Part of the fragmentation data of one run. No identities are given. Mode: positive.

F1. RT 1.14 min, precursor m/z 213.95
Product m/z	90.49	97.99	99.49	100.49	101.01	106.80	107.00	107.50	108.00	108.49	110.07	116.01	116.51	116.80	117.01	125.00	134.98	135.00	135.05	137.00	137.50	138.00	139.01	145.09	146.01	146.50	147.00	147.50	152.99	155.01	176.01	177.01	178.00	196.96	197.05	212.08
rel. int.	156	192	125	79	77	85	166	87	93	215	88	434	88	77	96	71	90	70	138	999	146	138	81	98	804	84	324	70	76	74	304	239	96	77	76	91

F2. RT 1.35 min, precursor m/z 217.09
Product m/z	64.23	77.45	90.48	91.48	97.99	100.49	107.00	108.49	116.01	116.51	117.01	117.50	129.49	132.94	134.95	137.00	137.50	137.56	138.00	138.50	139.00	146.01	146.51	147.00	147.51	148.01	149.06	150.01	155.01	156.02	176.01	176.50	177.99	196.05	204.55	217.11
rel. int.	76	85	174	92	78	93	180	209	386	108	231	74	84	92	108	280	138	81	287	93	147	999	105	166	98	74	85	84	89	79	87	76	81	79	109	154

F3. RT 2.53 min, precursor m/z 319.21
Product m/z	123.04	125.72	134.98	141.05	160.99	162.97	163.98	164.97	180.98	182.98	195.92	199.00	203.02	214.93	230.10	240.99	241.99	242.98	256.94	257.01	259.00	263.17	272.92	276.04	296.93	300.93	317.21
rel. int.	132	80	197	102	89	999	93	78	388	82	78	91	85	102	87	592	76	54	85	100	65	124	76	78	85	117	100

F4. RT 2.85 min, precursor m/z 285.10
Product m/z	46.52	49.78	102.65	109.06	114.57	160.99	166.82	167.15	172.06	178.13	180.01	181.10	186.04	187.04	187.16	188.05	201.97	205.06	205.13	206.99	207.06	213.13	220.94	224.00	226.00	231.28	245.05	247.58	256.71	263.07	267.05	267.17	283.06	283.16	285.11	285.28
rel. int.	72	69	85	74	90	70	69	75	109	70	82	91	72	416	94	88	77	149	112	72	91	85	70	94	93	86	85	90	83	70	85	72	80	83	999	80

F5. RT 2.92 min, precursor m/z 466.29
Product m/z	117.07	143.09	152.11	157.10	158.08	159.12	186.14	187.14	209.13	223.15	225.16	227.15	228.19	241.20	263.13	295.24	319.24	320.25	329.13	337.25	338.26	358.25	383.89	385.57	388.94	412.29	413.29	414.29	415.29	430.29	431.30	432.29	447.30	448.30	449.31	466.31
rel. int.	67	78	59	97	61	68	69	63	97	63	80	100	62	70	64	132	61	81	64	162	96	63	63	82	64	999	257	101	97	638	280	78	64	128	89	65

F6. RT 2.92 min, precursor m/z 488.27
Product m/z	90.89	136.97	184.20	201.02	263.07	286.06	296.59	300.95	323.23	332.07	335.18	350.46	350.89	361.00	396.07	413.27	414.27	421.19	430.86	452.77	453.28	470.27	470.30	471.29	488.30
rel. int.	71	76	81	96	111	62	60	72	60	76	67	84	65	74	64	171	52	60	86	89	67	67	112	54	999

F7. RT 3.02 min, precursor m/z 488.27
Product m/z	118.73	172.04	181.11	185.13	197.14	209.91	296.24	299.67	320.20	320.25	321.05	333.70	342.85	345.16	365.42	372.72	399.98	412.28	413.26	414.27	416.24	420.88	424.25	430.30	448.31	448.78	456.26	467.77	469.98	470.29	471.29	472.30	485.78	486.25	486.28	488.30
rel. int.	14	12	12	12	15	12	12	13	15	23	12	13	12	13	13	15	12	43	130	17	12	13	14	14	12	13	28	15	16	59	42	19	24	23	20	999

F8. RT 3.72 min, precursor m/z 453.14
Product m/z	122.51	163.09	163.11	177.74	178.89	247.14	282.11	292.91	295.21	307.20	371.98	398.81	408.50	413.27	420.28	429.78	451.30	452.86	452.93	453.17
rel. int.	67	58	57	61	70	62	52	57	51	64	75	52	70	44	64	52	67	60	52	999

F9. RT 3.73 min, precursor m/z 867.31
Product m/z	100.46	260.84	437.20	438.20	439.19	453.17	454.17	455.17	456.17	457.03	457.18	483.81	519.95	563.71	606.92	698.66	714.00	755.76	785.68	802.71	815.35	818.73	821.01	824.06	824.41	842.48
rel. int.	71	65	48	76	68	999	347	121	67	61	61	56	67	75	67	76	56	59	75	71	62	54	85	68	70	57

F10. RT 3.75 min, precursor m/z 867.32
Product m/z	239.30	275.60	366.04	387.19	437.19	453.17	453.28	453.43	454.17	455.17	456.17	583.75	747.61	786.73
rel. int.	43	42	56	54	64	999	49	50	203	184	52	42	54	46

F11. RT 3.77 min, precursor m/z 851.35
Product m/z	437.19	438.20	439.21	807.99
rel. int.	999	279	139	56

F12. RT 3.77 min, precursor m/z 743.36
Product m/z	276.10	324.83	330.22	336.82	343.20	352.17	361.00	364.22	365.09	367.24	399.95	414.84	422.13	434.09	436.69	437.19	437.30	438.20	439.20	453.16	455.18	595.40	609.32	620.79	628.80	668.98	741.41	743.60
rel. int.	83	110	79	77	108	77	85	89	91	91	97	75	89	75	112	999	114	216	151	191	95	73	73	104	87	79	50	79

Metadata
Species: Cyanobacteria
Instrument: maXis
Preparation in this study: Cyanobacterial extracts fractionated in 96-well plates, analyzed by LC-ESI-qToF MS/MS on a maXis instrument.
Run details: method: LC-ESI-qToF MS/MS, maXis
Study: Cyanobacteria
Accession: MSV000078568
